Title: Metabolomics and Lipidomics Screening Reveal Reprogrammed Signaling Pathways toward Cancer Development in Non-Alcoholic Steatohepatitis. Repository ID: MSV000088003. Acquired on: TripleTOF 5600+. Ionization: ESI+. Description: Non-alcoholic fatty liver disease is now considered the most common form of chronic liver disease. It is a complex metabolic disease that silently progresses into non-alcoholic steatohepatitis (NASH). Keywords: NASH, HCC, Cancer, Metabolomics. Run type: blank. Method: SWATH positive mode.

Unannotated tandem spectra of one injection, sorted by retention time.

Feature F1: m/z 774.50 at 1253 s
large [over 15%] | 184.0725	758.2274	760.2172	760.5799	762.5821	767.4889	768.4822
small [up to 15%] | 133.0845	281.0515	334.6971	336.6912	591.3444	751.5298	752.6251	753.5087	754.5204	755.4698	757.4029	758.5827	759.2228	759.5643	761.2283	761.6119	763.2396	763.5914	764.5332	766.5193	769.4919

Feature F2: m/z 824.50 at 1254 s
large [over 15%] | 184.0734	803.6301	810.5854	811.5192	812.5211	813.5271
small [up to 15%] | 355.0818	629.6041	635.3907	692.3764	801.6525	801.7167	802.5314	802.6843	803.5026	804.4224	804.5619	808.5532	809.5963	814.6430	814.6926	815.7392	817.4982	817.6223	818.6138	819.5726	821.6843	822.5954

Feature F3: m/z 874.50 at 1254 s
large [over 15%] | 673.4392	855.5430	856.5488	857.5578	862.5765
small [up to 15%] | 484.5560	486.5523	542.5206	558.4989	562.4786	643.5902	645.5571	664.4839	668.4841	675.4260	678.3905	705.5297	708.3459	724.4534	776.4956	853.6752	854.7438	859.4197	860.6203	861.5580	863.5827	866.6815	872.5728

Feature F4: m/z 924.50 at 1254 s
large [over 15%] | 560.4944	634.4164	636.4099	690.3799	692.3807	694.3779	696.3896	706.3664	708.3539	710.3494	712.3444	750.3400	752.3375	766.3220	768.3168	770.3008	782.2930	799.4106	901.5726	902.6618	904.7361	906.2607	907.2680	910.2946	915.5641	919.6400	920.6821	922.0154

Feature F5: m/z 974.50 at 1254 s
large [over 15%] | 470.5735	546.5047	676.3903	692.3647	694.3701	698.3902	710.3386	844.2634	846.2547	848.2549	856.1974	858.2036	860.2064	864.2039	886.2485	900.2020	914.2115	916.1780	918.1516	920.1713	936.1603	958.1535	960.1377	964.7047	965.7136	966.7001	967.7224	972.1220

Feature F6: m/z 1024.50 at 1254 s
large [over 15%] | 112.8956	632.4139	694.3803	706.3477	708.3527	714.3682	790.2879	858.2206	906.3741	972.1446	1000.7121	1002.0954	1003.7631	1004.0661	1006.0135	1006.1014	1008.0696	1008.8566	1010.0726	1010.1039	1010.7172	1012.1038	1014.1656	1015.5175	1016.8569	1017.6137	1018.3411	1020.0814

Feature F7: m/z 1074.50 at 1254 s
large [over 15%] | 112.8969	470.5746	694.3580	757.8477	824.8328	856.2441	895.9871	900.9442	904.2112	942.1939	967.7638	980.1415	992.1282	994.0411	1053.5660	1054.0337	1054.5793	1056.1117	1056.5386	1058.5962	1062.6436	1063.8041	1067.1416	1067.6249	1068.6296	1070.6646	1071.3070	1071.6399

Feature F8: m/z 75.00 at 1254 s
large [over 15%] | 53.0016	59.0491	69.0440
small [up to 15%] | 51.0203	53.0375	55.0542	56.0486	58.0632	58.8684	60.0476	60.0807	61.0276	65.0370	70.0652	72.0403	72.0798	73.0615

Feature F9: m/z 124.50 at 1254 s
large [over 15%] | 58.0657	59.0500	59.0743	65.0393	72.0812	73.0643	77.0387	91.0535	93.0576	107.0712	108.0813	109.0761	118.0868	121.0295	122.0987
small [up to 15%] | 55.0551	60.0474	66.0487	67.0552	79.0542	81.0693	89.0596	106.0681	110.0802	113.1093	114.0924	119.0885	121.0898

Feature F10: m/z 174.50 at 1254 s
large [over 15%] | 73.0653	149.0238	158.1537
small [up to 15%] | 59.0493	91.0553	93.0664	102.0903	105.0705	107.0581	115.0548	117.0613	121.0315	135.0454	135.1034	149.1243	150.0275	152.0583	152.1439	156.0829	157.0830	158.0979	159.1583	161.1016	163.0403	163.1232	170.0970	171.1475	172.1029

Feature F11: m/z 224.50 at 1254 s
large [over 15%] | 141.0002	149.0240	159.0697	177.0564	177.1263	205.1589	207.1678	209.1634	217.1073	219.1749	220.1837
small [up to 15%] | 57.0702	91.0539	112.8969	129.0717	133.1007	137.0977	145.1031	150.0275	151.1017	155.0719	165.0869	173.0820	175.1487	203.0610	203.1450	206.1629	214.0921

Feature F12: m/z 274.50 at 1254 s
large [over 15%] | 149.0234
small [up to 15%] | 57.0699	121.0285	150.0265	201.0466	205.0871	254.2470	256.3001	270.2805

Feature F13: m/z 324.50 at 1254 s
large [over 15%] | 57.0697	59.0577	98.9829	111.1160	112.8956	114.8926	133.0905	147.0811	151.0958	155.1054	157.0957	174.9910	199.1694	257.2296	277.1519	289.2719	301.1361	304.3000	305.2959	307.2473	308.2588	309.2101	313.2123	316.2863	317.1148	319.2843	320.2836	321.2130

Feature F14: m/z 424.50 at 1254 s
large [over 15%] | 112.8945	129.0185	133.0854	139.0013	149.0248	157.0141	171.1377	185.0805	185.1172	213.0752	217.0349	227.2007	239.1479	257.0711	259.1524	273.0975	323.2192	329.1571	361.2216	401.2665	403.2316	407.3395	409.2793	415.2796	416.2519	419.3047	421.3494	422.3708

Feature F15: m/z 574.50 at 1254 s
large [over 15%] | 550.6265	551.5107	551.6315	552.6428	553.4347	556.4370	561.3554	570.4609	571.4616
small [up to 15%] | 112.8957	133.0874	221.0835	237.1138	371.2338	497.4094	512.4180	550.3989	552.2194	552.5016	554.4272	557.4354	558.1028	560.3151	562.3638	563.4641	564.6159	566.5909	572.4731

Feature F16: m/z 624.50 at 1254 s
large [over 15%] | 281.0543	355.0717	356.0712	357.0704	610.1841	611.1859	612.1851	613.1848	614.4902
small [up to 15%] | 147.0676	221.0841	222.0873	267.0021	295.1090	556.4431	601.4223	602.4450	604.3796	605.4296	608.4651	609.4611	614.1805	615.4937	616.5053	618.3848	620.3173	621.4171	621.5457

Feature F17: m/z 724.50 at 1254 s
large [over 15%] | 503.3076	547.3336	701.4115	702.5346	703.5395	704.5370
small [up to 15%] | 133.0840	177.1095	184.0731	548.3348	685.5096	702.2281	705.5155	706.5117	707.4830	708.5091	709.4418	710.3214	710.5578	714.5486	716.5450	717.5167	718.5899	719.4463	719.5450	720.4974	721.5101	721.6053

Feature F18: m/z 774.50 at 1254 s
large [over 15%] | 184.0707	752.5436	758.2166	759.2176	760.2195	760.5772	761.5995	763.5850	767.4856	768.4932	769.4903
small [up to 15%] | 221.0841	281.0500	283.0464	429.0889	591.3643	753.4296	755.3327	756.5674	758.5512	759.5927	761.2072	762.2150	762.6467	766.5185	770.5071	772.4958	772.6329

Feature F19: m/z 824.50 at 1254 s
large [over 15%] | 184.0740	355.0752	497.6884	551.5143	622.6302	624.6348	626.6321	801.5582	802.6924	808.5519	810.5705	811.5167	812.5209	812.6302	813.5024	819.5914
small [up to 15%] | 603.7097	620.6495	628.6144	635.3799	801.6799	803.5387	808.4448	814.6165	815.6789	817.7298	819.5213	821.5379

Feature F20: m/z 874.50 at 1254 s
large [over 15%] | 468.5745	484.5824	486.5577	544.5268	558.4871	602.4781	615.4958	616.4552	618.4500	622.4443	645.5546	649.5450	650.5269	671.4456	672.4838	678.4064	703.5278	855.5496	856.5279	857.5504	858.5765	859.7234	861.5071	863.5599	866.6682
small [up to 15%] | 490.5512	546.5087	758.5294

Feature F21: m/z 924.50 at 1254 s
large [over 15%] | 634.4285	636.4155	638.4058	690.3743	691.4231	692.3813	694.3703	696.3828	706.3604	712.3523	735.3580	752.3351	754.3360	768.3040	770.2971	786.3008	812.3178	816.3578	826.2655	842.2392	901.4299	901.5421	903.6380	908.2626	909.4323	922.0153	922.6625	922.9976

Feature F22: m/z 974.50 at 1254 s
large [over 15%] | 560.4919	600.4799	680.3807	692.3796	694.3895	700.3923	708.3472	710.3278	712.3282	846.2479	854.2521	855.2609	860.2468	898.1948	900.1816	902.1894	914.1801	916.1967	918.1972	938.1729	941.2034	955.5883	964.2507	964.7191	966.7185	968.1439	972.1371	972.2131

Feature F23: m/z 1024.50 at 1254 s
large [over 15%] | 112.8970	708.3760	824.2570	856.2012	958.1443	960.1318	988.1146	1002.0925	1003.1766	1004.0996	1004.5906	1006.0863	1007.5920	1008.0800	1009.1706	1010.6306	1011.9182	1012.1189	1012.6486	1015.1129	1016.0735	1017.5867	1017.7604	1018.7944	1019.1139	1020.1021	1020.6705	1021.3984

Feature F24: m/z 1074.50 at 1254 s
large [over 15%] | 650.4188	680.4380	694.3654	706.3499	734.3731	770.2951	843.3090	900.9061	902.1782	905.3922	918.2107	925.2534	927.3577	944.1959	960.1606	962.1108	974.1095	978.1437	992.0938	1010.0880	1054.2676	1054.7032	1054.8821	1055.6437	1060.5408	1060.6558	1067.7783	1068.5815

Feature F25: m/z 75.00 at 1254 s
large [over 15%] | 59.0487	69.0443
small [up to 15%] | 51.0196	53.0012	53.0375	55.0529	56.0481	60.0486	60.0809	61.0282	65.0377	67.0530	70.0656	72.0433	72.0814

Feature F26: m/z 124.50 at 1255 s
large [over 15%] | 58.0657	59.0500	59.0722	65.0398	72.0819	73.0659	77.0391	89.0624	91.0543	93.0594	106.0650	107.0761	108.0800	118.0869	121.0313	121.0915	122.0977
small [up to 15%] | 55.0552	67.0506	69.0356	79.0559	80.0515	81.0703	108.0470	109.0078	114.0927	116.0612	120.0816

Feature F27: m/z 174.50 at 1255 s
large [over 15%] | 102.0917	135.0437	135.1048	149.0231	158.0958	158.1544	163.1239
small [up to 15%] | 59.0494	73.0655	91.0560	93.0642	112.8949	117.0585	121.0292	121.0788	128.0606	133.0688	137.0736	145.1005	150.0304	151.1104	156.0827	159.1595	163.0379	164.1410	170.0928	171.1039	172.1093

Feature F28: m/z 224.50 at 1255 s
large [over 15%] | 57.0693	145.0998	149.0222	159.0646	173.0797	177.0535	205.1577	207.1654	217.1055	219.1750	220.1813
small [up to 15%] | 55.0541	69.0690	93.0686	112.8946	121.0265	129.0682	133.1027	135.1164	141.0011	150.0275	177.1263	199.0891	203.1472	208.1681	209.1530	214.0853	215.1370

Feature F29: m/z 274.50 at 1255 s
large [over 15%] | 149.0231	150.0273
small [up to 15%] | 57.0702	121.0282	201.0511	205.0867	254.2461	256.2997	270.2774

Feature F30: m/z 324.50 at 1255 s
large [over 15%] | 69.0702	91.0527	95.0863	111.1163	112.8964	114.8939	133.0994	147.0828	149.0238	151.0974	187.1079	199.1708	205.1011	253.2133	283.2633	300.3538	301.1379	304.3015	305.3052	307.2484	311.2296	313.2369	314.3476	317.1178	319.1186	319.2148	319.2889	320.2953

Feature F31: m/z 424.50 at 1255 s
large [over 15%] | 112.8961	129.0172	133.0858	139.0025	147.0624	149.0222	157.0145	185.0804	213.0749	217.0338	227.2002	239.1513	259.1558	269.1429	273.0965	329.1606	341.0176	361.2211	401.2635	403.2386	404.2312	407.3391	408.2785	409.2019	413.2422	415.2717	419.2195	421.3486

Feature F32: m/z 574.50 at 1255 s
large [over 15%] | 550.6272	551.4976	551.6322	552.6361	553.4492	556.4456	561.3896	563.4615	567.3346	569.4564	570.4574	571.4585
small [up to 15%] | 112.8956	133.0874	209.1182	338.6911	512.4235	551.2988	555.4565	557.4368	558.3265	561.3376	563.2278	564.6081	565.4235	565.5774	568.3304	569.3032

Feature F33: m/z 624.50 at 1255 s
large [over 15%] | 221.0848	355.0722	356.0725	357.0689	601.4393	610.1862	611.1799	612.1852	613.1840	614.4923
small [up to 15%] | 262.7541	266.9998	281.0518	334.6978	336.6960	371.1107	400.9875	577.1368	601.3876	602.4636	607.4711	609.4626	611.4489	614.1825	615.4993	620.4202	621.3934	622.4166

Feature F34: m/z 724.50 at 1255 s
large [over 15%] | 503.3059	701.4122	702.5408	703.5315	707.4929	721.4968
small [up to 15%] | 133.0867	177.1132	336.6935	504.2982	547.3315	605.5527	702.3948	702.6252	704.5322	705.4091	705.5034	706.4741	708.4726	709.4929	710.4216	711.5665	712.6723	714.3852	718.4599	720.4941	721.6416	722.5121

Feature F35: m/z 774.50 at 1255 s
large [over 15%] | 184.0740	758.2213	758.5643	759.2123	760.2180	760.6044	767.4888	768.4922	769.4976	771.5231
small [up to 15%] | 281.0565	334.6963	336.6916	429.0982	591.3525	743.6287	751.5036	751.6301	752.4923	755.3320	759.5739	761.2101	761.6146	762.2120	762.5848	766.5407	770.5745	772.5812

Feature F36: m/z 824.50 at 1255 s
large [over 15%] | 184.0747	804.5734	806.5488	808.5552	810.5988	811.5251	811.6222	812.5186	813.5134	822.5946
small [up to 15%] | 355.0714	442.6988	449.6522	518.6262	579.5408	601.6974	605.6954	611.6957	686.5940	801.5973	801.6887	802.3813	813.6166	815.6714	816.6175	817.4767	817.6619	819.5595

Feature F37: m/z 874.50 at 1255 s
large [over 15%] | 542.5165	560.4865	615.4879	616.4342	620.4428	622.4337	624.4489	645.5568	647.5612	664.4739	666.4977	668.4993	671.4505	673.4515	674.4290	678.4122	685.4251	724.4469	736.3585	756.5258	847.5048	850.5665	855.5461	856.5477	856.6154	857.5544	861.4583	867.6788

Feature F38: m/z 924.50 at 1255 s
large [over 15%] | 486.5627	562.4788	634.4039	636.4133	687.4072	689.4202	690.3867	692.3730	694.3750	706.3484	708.3564	710.3563	712.3333	764.3057	766.3082	768.2972	779.3718	781.2966	782.2759	786.2733	884.2350	901.5666	903.5283	907.2493	908.2344	909.2610	922.0210	922.6658

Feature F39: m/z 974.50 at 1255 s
large [over 15%] | 112.8954	560.4926	690.3589	692.3676	694.3637	696.3826	708.3638	710.3407	739.3662	766.2912	790.3627	795.3162	860.1964	902.2202	904.1743	916.1360	918.1455	953.5500	956.1578	960.1517	962.2226	964.7094	965.6639	966.7513	967.6957	968.6857	971.6550	972.1227

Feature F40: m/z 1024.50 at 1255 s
large [over 15%] | 632.4114	634.4089	636.4544	692.3732	708.3614	738.3636	824.2319	860.2081	875.2206	900.1763	935.4987	974.1879	1001.7761	1002.7284	1004.0750	1004.5538	1008.0573	1010.0661	1010.1987	1011.7595	1012.1104	1013.6655	1014.1376	1017.1216	1017.4550	1017.9821	1020.5702	1022.6854

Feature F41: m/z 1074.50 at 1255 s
large [over 15%] | 112.8932	694.3835	768.3045	841.4308	919.8458	958.1652	960.1881	974.1526	978.1282	992.1027	994.0936	1034.1365	1051.9978	1054.3081	1055.2434	1055.5599	1056.3210	1056.5330	1057.7340	1060.6224	1063.6188	1064.5862	1065.6233	1067.6019	1068.3081	1068.9406	1069.3746	1070.6127

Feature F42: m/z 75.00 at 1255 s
large [over 15%] | 59.0500	69.0457
small [up to 15%] | 51.0256	53.0032	53.0390	54.0043	55.0561	58.0664	60.0512	60.0804	61.0294	65.0414	67.0544	70.0653	72.0842	73.0667

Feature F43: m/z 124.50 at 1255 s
large [over 15%] | 55.0560	58.0652	59.0497	59.0731	65.0391	67.0545	72.0827	73.0655	77.0393	79.0542	91.0545	93.0575	108.0814	109.0145	115.0540	118.0882	119.0886	121.0305	122.0972
small [up to 15%] | 60.0522	81.0729	89.0610	92.0542	107.0712	110.0669	114.0920	120.0818	121.0950

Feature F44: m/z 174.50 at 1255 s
large [over 15%] | 73.0652	102.0917	149.0234	158.1002	158.1543
small [up to 15%] | 57.0703	59.0495	91.0531	93.0680	105.0692	112.8968	117.0581	121.0292	128.0593	130.0650	131.0802	135.0426	135.1125	149.1206	151.0835	152.1436	156.0823	159.1591	161.0950	163.0389	163.0833	163.1270	171.1453

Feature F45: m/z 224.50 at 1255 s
large [over 15%] | 145.0992	149.0232	159.0647	173.0823	177.1278	205.1594	217.1064	219.1757	220.1837
small [up to 15%] | 59.0493	69.0697	81.0701	111.1147	119.0867	121.0270	133.0992	135.1171	150.0263	155.0689	161.0940	177.0499	183.1027	196.1151	203.0612	204.1354	207.1734	209.1447	222.1120

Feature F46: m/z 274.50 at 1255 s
large [over 15%] | 149.0248
small [up to 15%] | 57.0705	121.0302	150.0277	201.0479	205.0870	254.2498	256.3015	270.2806

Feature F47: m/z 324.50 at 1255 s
large [over 15%] | 59.0617	89.0595	98.9849	111.1181	112.8964	114.8934	133.0916	147.0814	151.0980	155.1125	195.1114	197.9321	199.1770	283.1660	285.1623	285.2386	287.2189	301.1484	302.2284	304.3040	305.3019	306.2452	307.2560	308.2909	312.3321	317.1195	319.2940	321.2311

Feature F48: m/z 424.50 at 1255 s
large [over 15%] | 112.8953	129.0164	139.0017	149.0235	157.0127	171.1374	177.1103	183.0986	185.0792	185.1181	213.0763	217.0349	227.1967	239.1483	259.1556	273.0931	329.1592	341.0183	361.2212	403.2392	405.2365	407.3337	409.3607	411.2831	415.2452	415.2847	421.3504	422.3297

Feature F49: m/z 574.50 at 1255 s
large [over 15%] | 550.6251	551.4998	551.6357	553.4262	556.4431	557.0998	559.2866	560.4335	561.4254	563.4739	566.4965	567.3333	570.4612	571.3616	571.4539
small [up to 15%] | 112.8977	133.0890	221.0865	313.2775	513.4249	553.3181	555.4224	557.3503	558.4033	564.4720	565.5779	569.3477	569.4457

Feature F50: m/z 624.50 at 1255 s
large [over 15%] | 221.0846	355.0680	356.0682	357.0652	601.4280	610.1827	611.1799	612.1833	613.1834	614.4815	615.4811
small [up to 15%] | 266.9963	281.0470	400.9784	415.2529	587.4683	597.4598	602.4317	603.4316	609.4286	610.4928	611.3608	611.4593	614.1894	617.4173	617.4638	620.4268	621.4009

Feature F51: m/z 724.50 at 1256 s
large [over 15%] | 503.3072	702.5381	703.5391
small [up to 15%] | 89.0606	133.0870	177.1112	547.3362	551.5167	644.5118	699.4992	700.3095	701.4125	702.4198	704.5361	705.5273	707.5029	708.5018	709.4469	710.3607	712.6335	714.5079	718.4901	719.5452	720.4935	720.5322	721.5039	722.5009	722.5495
